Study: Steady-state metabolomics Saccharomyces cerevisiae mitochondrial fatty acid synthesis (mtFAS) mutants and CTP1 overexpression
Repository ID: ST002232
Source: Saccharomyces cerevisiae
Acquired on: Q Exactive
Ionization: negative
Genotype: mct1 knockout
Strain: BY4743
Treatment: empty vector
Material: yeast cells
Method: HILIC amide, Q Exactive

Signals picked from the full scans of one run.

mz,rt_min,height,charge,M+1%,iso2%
228.960,7.62,2.3e6,-,-,-
106.041,7.62,1.6e6,-,-,-
295.033,7.62,2.2e6,1,13,-
279.060,7.63,8.8e6,1,12,-
184.010,7.77,1.8e6,-,-,-
201.026,7.80,5.1e6,-,-,-
217.003,7.80,4.4e6,1,8,-
199.038,7.80,5.3e6,-,-,-
130.091,7.84,2.1e6,-,-,-
146.966,7.87,1.7e6,-,-,-
187.109,7.88,3.2e6,-,-,-
180.072,7.88,2.3e6,-,-,-
180.058,7.88,1.3e6,-,-,-
111.020,7.89,4.5e6,-,-,-
180.057,7.91,1.9e6,-,-,-
111.020,7.91,5.3e6,-,-,-
218.022,7.91,1.3e6,1,11,-
238.025,7.92,1.5e6,-,-,-
116.929,7.92,8.7e6,-,-,-
130.091,7.93,4.7e6,-,-,-
180.059,7.94,3.1e6,-,-,-
111.020,7.94,6.6e6,1,8,-
265.044,7.94,1.0e7,-,-,-
208.062,7.95,2.8e6,-,-,-
278.103,7.95,2.5e6,-,-,-
281.018,7.95,1.8e6,-,-,-
203.083,7.96,9.5e6,-,-,-
111.020,7.96,7.7e6,-,-,-
203.104,7.96,1.4e6,-,-,-
171.041,7.97,1.7e6,-,-,-
93.035,7.97,3.8e6,-,-,-
279.992,7.98,4.6e6,1,11,-
116.075,7.98,3.2e6,-,-,-
384.126,7.98,3.5e6,-,-,-
417.060,7.98,3.3e6,-,-,-
115.921,7.98,2.3e6,-,-,-
421.078,7.98,2.0e6,1,26,-
181.077,7.98,1.4e6,-,-,-
236.093,7.98,8.8e6,-,-,-
116.929,7.98,8.7e6,-,-,-
130.091,7.98,7.5e6,-,-,-
217.991,7.98,4.8e6,1,7,-
275.104,7.98,3.8e6,1,19,-
287.052,7.98,3.3e6,-,-,-
428.131,7.98,2.8e6,1,24,-
194.906,7.98,1.9e6,-,-,-
111.020,7.99,7.7e6,-,-,-
119.050,7.99,5.1e6,-,-,-
165.075,7.99,3.1e6,-,-,-
249.981,7.99,7.1e6,-,-,-
236.002,7.99,1.8e6,-,-,-
100.934,7.99,1.4e6,-,-,-
564.184,8.00,1.9e6,-,-,-
164.044,8.00,1.8e6,-,-,-
181.064,8.00,1.8e6,-,-,-
419.055,8.01,1.3e6,-,-,-
132.868,8.01,2.3e6,-,-,-
180.073,8.01,4.8e6,-,-,-
185.093,8.02,1.6e6,-,-,-
267.146,8.03,7.1e6,1,16,-
134.865,8.03,1.5e6,-,-,-
319.127,8.03,1.7e6,-,-,-
187.073,8.04,6.7e6,-,-,-
146.082,8.04,1.7e6,-,-,-
495.197,8.04,2.4e6,-,-,-
116.929,8.05,8.3e6,-,-,-
180.072,8.05,7.8e6,-,-,-
335.101,8.05,1.5e6,1,19,-
318.102,8.05,1.6e6,-,-,-
289.070,8.05,1.5e6,-,-,-
377.118,8.05,2.9e6,-,-,-
258.083,8.05,1.4e6,-,-,-
511.170,8.07,2.4e6,-,-,-
106.041,8.07,2.3e6,-,-,-
119.035,8.07,1.5e6,-,-,-
180.073,8.08,5.2e6,-,-,-
255.133,8.08,2.0e6,-,-,-
116.929,8.10,6.1e6,-,-,-
144.067,8.10,2.4e6,-,-,-
118.076,8.10,1.5e6,-,-,-
355.136,8.11,7.1e6,-,-,-
607.271,8.11,3.0e6,-,-,-
113.025,8.12,6.7e6,-,-,-
408.097,8.12,2.3e6,-,-,-
465.139,8.12,2.0e6,-,-,-
116.077,8.12,1.4e6,-,-,-
176.065,8.12,1.6e6,-,-,-
106.041,8.13,1.5e6,-,-,-
345.178,8.14,1.5e6,-,-,-
305.045,8.14,6.6e6,1,14,-
402.073,8.14,1.6e6,1,32,-
119.035,8.15,9.1e6,-,-,-
242.960,8.15,2.5e6,-,-,-
650.200,8.15,1.8e6,-,-,-
557.202,8.15,2.7e6,1,28,-
619.272,8.15,1.3e6,-,-,-
116.074,8.15,5.5e6,-,-,-
356.044,8.15,2.5e6,-,-,-
339.069,8.16,4.0e6,1,14,-
173.057,8.16,3.8e6,-,-,-
